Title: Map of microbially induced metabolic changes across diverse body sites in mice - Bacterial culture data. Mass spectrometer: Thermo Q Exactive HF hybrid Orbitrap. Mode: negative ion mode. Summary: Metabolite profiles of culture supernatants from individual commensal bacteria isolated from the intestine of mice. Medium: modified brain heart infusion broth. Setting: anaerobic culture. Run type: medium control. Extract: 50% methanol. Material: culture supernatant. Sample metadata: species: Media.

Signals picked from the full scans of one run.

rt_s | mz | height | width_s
354 | 214.877 | 2.5e4 | 9
354 | 245.915 | 1.5e4 | 12
354 | 170.870 | 1.5e4 | 17
354 | 403.160 | 1.5e4 | 5
354 | 178.919 | 1.5e4 | 14
354 | 126.880 | 1.3e4 | 16
355 | 356.145 | 7.8e4 | 4
355 | 144.959 | 4.3e4 | 35
355 | 235.886 | 2.9e4 | 9
355 | 94.995 | 1.8e4 | 4
355 | 224.906 | 1.4e4 | 12
355 | 193.876 | 1.1e4 | 14
356 | 287.926 | 1.6e4 | 9
356 | 227.959 | 1.4e4 | 19
356 | 192.928 | 1.1e5 | 19
356 | 222.909 | 4.4e4 | 14
356 | 186.933 | 3.5e4 | 33
356 | 185.949 | 2.1e4 | 22
356 | 634.268 | 1.6e4 | 4
356 | 399.187 | 1.1e4 | 7
357 | 215.066 | 2.4e4 | 6
357 | 439.218 | 2.0e4 | 5
357 | 230.942 | 1.7e4 | 23
358 | 337.150 | 9.4e4 | 5
358 | 295.140 | 7.9e4 | 5
358 | 471.259 | 7.9e4 | 4
358 | 300.925 | 5.4e4 | 20
358 | 334.150 | 3.4e4 | 5
358 | 189.931 | 2.8e4 | 26
358 | 98.972 | 2.3e4 | 33
358 | 285.111 | 1.5e4 | 5
358 | 240.910 | 1.5e4 | 22
358 | 482.260 | 1.3e4 | 4
358 | 269.130 | 1.1e4 | 4
359 | 129.019 | 4.4e4 | 2
359 | 516.181 | 3.8e4 | 6
359 | 342.129 | 1.3e4 | 5
359 | 180.899 | 6.2e4 | 21
359 | 362.134 | 1.5e4 | 4
360 | 242.077 | 8.1e4 | 5
360 | 288.082 | 4.6e4 | 5
360 | 228.062 | 4.3e4 | 5
360 | 173.008 | 3.9e4 | 5
360 | 430.028 | 2.9e4 | 21
360 | 314.134 | 2.8e4 | 5
360 | 463.179 | 2.7e4 | 4
360 | 136.861 | 2.5e4 | 34
360 | 85.029 | 1.8e4 | 7
360 | 243.097 | 1.3e4 | 7
360 | 194.990 | 1.1e4 | 5
361 | 327.129 | 7.1e4 | 4
361 | 166.054 | 5.3e4 | 80
361 | 332.099 | 4.6e4 | 42
361 | 229.118 | 3.6e4 | 7
361 | 136.909 | 2.6e4 | 21
361 | 182.896 | 1.8e4 | 22
361 | 186.113 | 1.5e4 | 10
362 | 465.158 | 1.9e4 | 4
362 | 147.941 | 1.9e4 | 23
362 | 368.912 | 1.6e4 | 23
362 | 493.262 | 1.3e4 | 4
362 | 104.035 | 1.8e4 | 6
362 | 345.142 | 1.7e4 | 4
362 | 404.144 | 1.2e4 | 4
362 | 360.122 | 1.1e4 | 5
362 | 259.056 | 1.1e4 | 7
364 | 61.988 | 9.4e4 | 9
364 | 136.862 | 8.6e4 | 34
364 | 314.207 | 6.5e4 | 4
364 | 144.943 | 6.4e4 | 23
364 | 355.161 | 4.2e4 | 5
364 | 256.081 | 2.8e4 | 14
364 | 553.121 | 2.6e4 | 5
364 | 543.166 | 2.5e4 | 5
364 | 341.226 | 1.7e4 | 14
364 | 559.140 | 1.6e4 | 4
364 | 112.963 | 1.6e4 | 4
364 | 454.194 | 1.3e4 | 5
365 | 491.153 | 5.4e4 | 4
365 | 360.195 | 3.2e4 | 6
365 | 192.932 | 1.9e4 | 30
365 | 259.129 | 1.2e4 | 14
366 | 295.126 | 1.0e5 | 4
366 | 235.925 | 5.8e4 | 33
366 | 336.857 | 3.5e4 | 17
366 | 337.137 | 2.5e4 | 4
366 | 311.100 | 2.4e4 | 5
366 | 327.063 | 2.3e4 | 4
366 | 98.906 | 1.6e4 | 19
366 | 468.244 | 1.5e4 | 4
367 | 170.969 | 5.2e4 | 16
367 | 369.176 | 4.3e4 | 4
367 | 378.126 | 2.6e4 | 5
367 | 299.097 | 1.5e4 | 6
367 | 394.100 | 1.2e4 | 4
368 | 188.932 | 9.3e4 | 43
368 | 340.222 | 7.9e4 | 16
368 | 112.963 | 3.1e4 | 6
368 | 414.064 | 2.8e4 | 12
368 | 302.149 | 2.8e4 | 4
368 | 388.117 | 2.7e4 | 4
368 | 274.888 | 2.1e4 | 11
368 | 87.024 | 1.8e4 | 7
368 | 571.272 | 1.5e4 | 4
368 | 253.082 | 1.4e4 | 12
368 | 362.134 | 1.3e4 | 4
368 | 100.953 | 1.1e4 | 23
369 | 293.149 | 4.2e4 | 4
369 | 229.045 | 4.1e4 | 5
369 | 123.911 | 2.3e4 | 10
369 | 238.956 | 1.2e4 | 14
369 | 166.050 | 1.1e4 | 13
370 | 150.055 | 3.3e4 | 13
370 | 295.111 | 2.9e4 | 4
370 | 147.938 | 1.9e4 | 27
370 | 118.930 | 1.1e4 | 13
370 | 247.111 | 5.1e4 | 4
370 | 191.928 | 3.1e4 | 31
370 | 306.093 | 2.5e4 | 14
370 | 394.171 | 2.1e4 | 4
370 | 228.061 | 1.8e4 | 6
370 | 404.844 | 1.1e4 | 14
371 | 306.156 | 9.7e4 | 4
371 | 459.153 | 5.7e4 | 4
371 | 352.161 | 2.3e4 | 3
371 | 186.048 | 1.8e4 | 8
371 | 87.023 | 1.8e4 | 4
371 | 391.172 | 1.5e4 | 4
371 | 481.135 | 1.5e4 | 4
371 | 436.899 | 1.4e4 | 15
371 | 299.100 | 1.2e4 | 3
371 | 384.212 | 1.1e4 | 3
372 | 283.126 | 7.9e4 | 4
372 | 113.007 | 5.2e4 | 4
372 | 351.113 | 1.8e4 | 5
372 | 418.057 | 4.0e4 | 5
372 | 260.915 | 2.5e4 | 31
372 | 366.044 | 2.2e4 | 3
372 | 296.129 | 1.2e4 | 5
372 | 303.134 | 1.2e4 | 3
372 | 345.087 | 1.2e4 | 4
373 | 112.963 | 7.9e4 | 5
373 | 329.114 | 6.6e4 | 3
373 | 253.043 | 5.1e4 | 4
373 | 374.931 | 3.7e4 | 23
373 | 396.137 | 2.6e4 | 3
373 | 363.113 | 2.4e4 | 4
373 | 273.071 | 1.9e4 | 5
373 | 434.031 | 1.6e4 | 4
373 | 486.044 | 1.5e4 | 7
373 | 321.030 | 1.3e4 | 5
373 | 472.831 | 1.2e4 | 12
374 | 306.943 | 4.1e4 | 15
374 | 123.911 | 3.0e4 | 5
374 | 267.091 | 2.2e4 | 6
374 | 397.101 | 1.8e4 | 4
374 | 350.132 | 1.7e4 | 5
374 | 295.053 | 1.1e4 | 5
374 | 283.119 | 3.9e4 | 4
375 | 84.990 | 9.6e4 | 17
375 | 112.977 | 2.0e4 | 5
375 | 112.976 | 1.3e4 | 8
376 | 121.913 | 1.1e5 | 13
376 | 293.149 | 7.5e4 | 5
376 | 361.136 | 2.0e4 | 5
376 | 634.322 | 1.8e4 | 10
376 | 190.842 | 1.2e4 | 12
376 | 243.061 | 1.1e4 | 4
377 | 222.982 | 8.8e4 | 23
377 | 331.126 | 4.1e4 | 4
377 | 328.902 | 3.0e4 | 29
377 | 256.919 | 2.4e4 | 30
377 | 112.993 | 2.0e4 | 6
377 | 399.113 | 1.9e4 | 4
377 | 152.977 | 1.5e4 | 17
377 | 330.898 | 1.5e4 | 25
378 | 123.911 | 4.7e4 | 5
378 | 129.975 | 3.4e4 | 31
378 | 299.918 | 2.7e4 | 34
378 | 442.918 | 2.6e4 | 20
378 | 112.975 | 2.5e4 | 5
378 | 112.977 | 2.4e4 | 6
378 | 578.892 | 2.3e4 | 12
378 | 224.998 | 2.1e4 | 27
378 | 295.111 | 1.7e4 | 5
378 | 165.902 | 1.4e4 | 8
378 | 425.202 | 1.4e4 | 5
378 | 423.944 | 1.4e4 | 5
378 | 362.134 | 1.3e4 | 3
378 | 262.910 | 1.1e4 | 38
378 | 112.963 | 4.2e4 | 2
378 | 314.134 | 3.1e4 | 4
378 | 151.996 | 3.0e4 | 31
378 | 249.031 | 1.7e4 | 12
378 | 462.181 | 1.3e4 | 16
379 | 112.995 | 2.7e4 | 3
379 | 324.906 | 2.4e4 | 25
379 | 112.992 | 1.9e4 | 12
379 | 251.802 | 1.1e4 | 8
379 | 180.875 | 8.0e4 | 33
379 | 112.977 | 3.3e4 | 2
379 | 396.889 | 3.0e4 | 17
379 | 316.165 | 2.8e4 | 4
379 | 112.975 | 2.5e4 | 2
379 | 394.194 | 2.1e4 | 25
379 | 594.840 | 1.4e4 | 7
379 | 344.217 | 1.4e4 | 5
379 | 384.152 | 1.2e4 | 3
380 | 426.944 | 6.6e4 | 15
380 | 318.736 | 5.9e4 | 27
380 | 494.931 | 4.2e4 | 14
380 | 510.905 | 3.1e4 | 17
380 | 331.001 | 2.5e4 | 10
380 | 673.860 | 2.0e4 | 13
380 | 100.933 | 1.8e4 | 6
380 | 646.879 | 1.7e4 | 14
380 | 428.959 | 1.6e4 | 16
380 | 113.307 | 1.4e4 | 14
380 | 714.866 | 1.4e4 | 9
380 | 194.891 | 1.3e4 | 31
380 | 698.892 | 1.3e4 | 9
380 | 398.884 | 1.3e4 | 20
380 | 435.892 | 1.3e4 | 10
381 | 420.072 | 3.1e4 | 12
381 | 422.936 | 2.9e4 | 7
381 | 395.892 | 2.8e4 | 16
381 | 235.119 | 2.7e4 | 5
381 | 367.905 | 2.0e4 | 25
381 | 460.881 | 1.3e4 | 19
381 | 178.050 | 1.2e4 | 49
381 | 300.119 | 1.2e4 | 3
381 | 248.886 | 2.8e4 | 14
381 | 316.841 | 1.6e4 | 11
382 | 279.108 | 8.7e4 | 6
382 | 740.843 | 8.4e4 | 13
382 | 469.898 | 6.1e4 | 21
382 | 292.985 | 2.7e4 | 24
382 | 360.972 | 2.4e4 | 16
382 | 332.999 | 1.4e4 | 8
382 | 734.825 | 1.1e4 | 16
382 | 464.876 | 1.1e4 | 23
383 | 562.918 | 3.2e4 | 11
383 | 666.837 | 2.8e4 | 14
383 | 327.905 | 1.9e4 | 27
383 | 732.856 | 1.9e4 | 4
383 | 463.879 | 1.5e4 | 13
383 | 112.665 | 1.3e4 | 11
383 | 102.948 | 9.1e4 | 6
383 | 530.863 | 8.4e4 | 21
383 | 287.970 | 3.7e4 | 18
383 | 706.850 | 2.2e4 | 7
383 | 234.100 | 1.9e4 | 4
383 | 424.935 | 1.4e4 | 5
383 | 693.231 | 1.3e4 | 4
383 | 491.931 | 1.2e4 | 20
383 | 496.947 | 1.2e4 | 11
383 | 332.999 | 1.1e4 | 7
383 | 690.828 | 1.1e4 | 14
384 | 724.869 | 1.0e5 | 9
384 | 557.257 | 6.4e4 | 6
384 | 614.824 | 3.3e4 | 23
384 | 392.894 | 3.2e4 | 23
384 | 625.244 | 2.3e4 | 7
384 | 470.898 | 1.8e4 | 19
384 | 698.863 | 1.8e4 | 9
384 | 556.046 | 1.7e4 | 23
384 | 688.830 | 7.0e4 | 21
384 | 356.006 | 6.8e4 | 2
384 | 598.850 | 6.0e4 | 14
384 | 470.892 | 4.6e4 | 21
384 | 355.957 | 2.5e4 | 23
384 | 630.905 | 2.2e4 | 10
384 | 553.859 | 2.0e4 | 18
384 | 146.908 | 1.8e4 | 18
384 | 622.841 | 1.6e4 | 18
384 | 219.983 | 1.4e4 | 24
384 | 630.875 | 1.3e4 | 6
384 | 638.862 | 1.2e4 | 4
384 | 646.853 | 1.2e4 | 6
385 | 620.843 | 1.1e5 | 20
385 | 369.176 | 4.1e4 | 6
385 | 192.928 | 4.1e4 | 6
385 | 546.837 | 3.5e4 | 25
385 | 606.867 | 2.3e4 | 14
385 | 551.281 | 2.0e4 | 4
385 | 181.017 | 1.9e4 | 13
385 | 664.869 | 1.7e4 | 12
385 | 674.854 | 1.5e4 | 9
385 | 437.163 | 1.3e4 | 6
385 | 333.936 | 1.1e4 | 14
386 | 100.933 | 1.6e4 | 31
386 | 348.118 | 1.5e4 | 4
386 | 182.873 | 3.2e4 | 17
386 | 112.991 | 2.9e4 | 14
386 | 123.911 | 2.8e4 | 7
386 | 542.244 | 1.4e4 | 4
387 | 84.990 | 8.9e4 | 5
387 | 192.928 | 3.8e4 | 3
387 | 534.065 | 2.8e4 | 26
387 | 112.975 | 2.5e4 | 6
387 | 554.853 | 2.2e4 | 21
387 | 229.118 | 1.4e4 | 6
387 | 316.843 | 1.2e4 | 11
388 | 265.936 | 4.0e4 | 23
388 | 568.829 | 3.1e4 | 20
388 | 486.866 | 2.6e4 | 19
388 | 350.892 | 2.5e4 | 21
388 | 249.804 | 2.0e4 | 27
388 | 621.846 | 1.6e4 | 14
388 | 112.665 | 1.5e4 | 5
388 | 130.963 | 1.2e4 | 29
388 | 689.833 | 1.1e4 | 18
388 | 704.804 | 2.1e4 | 19
388 | 602.052 | 1.9e4 | 16
388 | 180.927 | 1.5e4 | 20
389 | 112.977 | 2.9e4 | 7
389 | 682.811 | 2.2e4 | 16
389 | 179.883 | 1.8e4 | 31
389 | 352.161 | 1.5e4 | 4
389 | 148.043 | 1.1e4 | 18
389 | 636.817 | 2.4e4 | 21
389 | 306.156 | 2.3e4 | 4
389 | 181.018 | 1.7e4 | 16
389 | 317.050 | 1.6e4 | 20
389 | 179.879 | 1.5e4 | 32
389 | 165.902 | 1.4e4 | 14
389 | 147.938 | 1.2e4 | 11
389 | 162.967 | 1.2e4 | 4
390 | 84.990 | 9.1e4 | 11
390 | 488.059 | 3.0e4 | 24
390 | 427.181 | 1.6e4 | 5
390 | 196.022 | 1.5e4 | 32
391 | 300.191 | 5.8e4 | 13
391 | 365.056 | 5.0e4 | 6
391 | 94.980 | 3.3e4 | 6
391 | 418.879 | 2.9e4 | 17
391 | 334.924 | 2.3e4 | 21
391 | 368.178 | 2.1e4 | 9
391 | 501.030 | 1.6e4 | 6
391 | 266.937 | 1.5e4 | 23
391 | 436.166 | 1.2e4 | 11
391 | 569.018 | 1.1e4 | 6
391 | 433.043 | 2.7e4 | 6
391 | 185.056 | 2.0e4 | 6
391 | 319.051 | 1.4e4 | 4
391 | 485.872 | 1.4e4 | 12
392 | 123.911 | 4.2e4 | 6
392 | 112.995 | 2.3e4 | 5
392 | 347.121 | 1.5e4 | 4
392 | 449.017 | 1.1e4 | 5
393 | 102.948 | 1.0e5 | 6
393 | 279.134 | 4.8e4 | 4
393 | 192.928 | 4.2e4 | 4
393 | 112.665 | 1.5e4 | 3
393 | 234.831 | 1.1e4 | 12
393 | 121.913 | 1.0e5 | 14
393 | 280.907 | 8.8e4 | 22
393 | 420.072 | 3.3e4 | 13
393 | 414.064 | 3.0e4 | 12
393 | 395.892 | 2.3e4 | 8
393 | 625.333 | 2.2e4 | 10
393 | 327.133 | 2.0e4 | 6
393 | 550.038 | 1.5e4 | 15
393 | 504.033 | 1.3e4 | 6
394 | 410.863 | 1.0e5 | 27
394 | 466.077 | 6.8e4 | 26
394 | 266.931 | 6.1e4 | 23
394 | 478.850 | 5.5e4 | 25
394 | 500.842 | 3.3e4 | 13
394 | 355.161 | 2.6e4 | 4
394 | 268.177 | 2.5e4 | 6
394 | 112.977 | 2.3e4 | 6
394 | 432.855 | 2.2e4 | 12
394 | 364.868 | 2.1e4 | 6
394 | 259.918 | 1.5e4 | 31
394 | 420.139 | 1.3e4 | 3
394 | 630.798 | 1.3e4 | 13
394 | 562.811 | 1.2e4 | 5
394 | 314.182 | 1.1e4 | 4
394 | 494.824 | 1.1e4 | 11
394 | 342.875 | 6.2e4 | 32
394 | 179.055 | 5.7e4 | 7
394 | 192.928 | 4.3e4 | 5
394 | 112.995 | 2.4e4 | 4
394 | 352.085 | 2.2e4 | 31
394 | 426.836 | 1.5e4 | 14
394 | 98.906 | 1.2e4 | 11
395 | 123.911 | 3.4e4 | 4
395 | 112.993 | 2.3e4 | 7
395 | 198.944 | 1.8e4 | 19
395 | 282.905 | 1.4e4 | 13
395 | 542.244 | 1.1e4 | 3
396 | 281.110 | 4.8e4 | 5
396 | 399.094 | 2.1e4 | 29
396 | 349.098 | 2.1e4 | 5
396 | 256.093 | 1.9e4 | 6
396 | 113.008 | 9.7e4 | 8
396 | 482.051 | 2.5e4 | 11
396 | 112.975 | 2.3e4 | 4
397 | 112.995 | 2.6e4 | 3
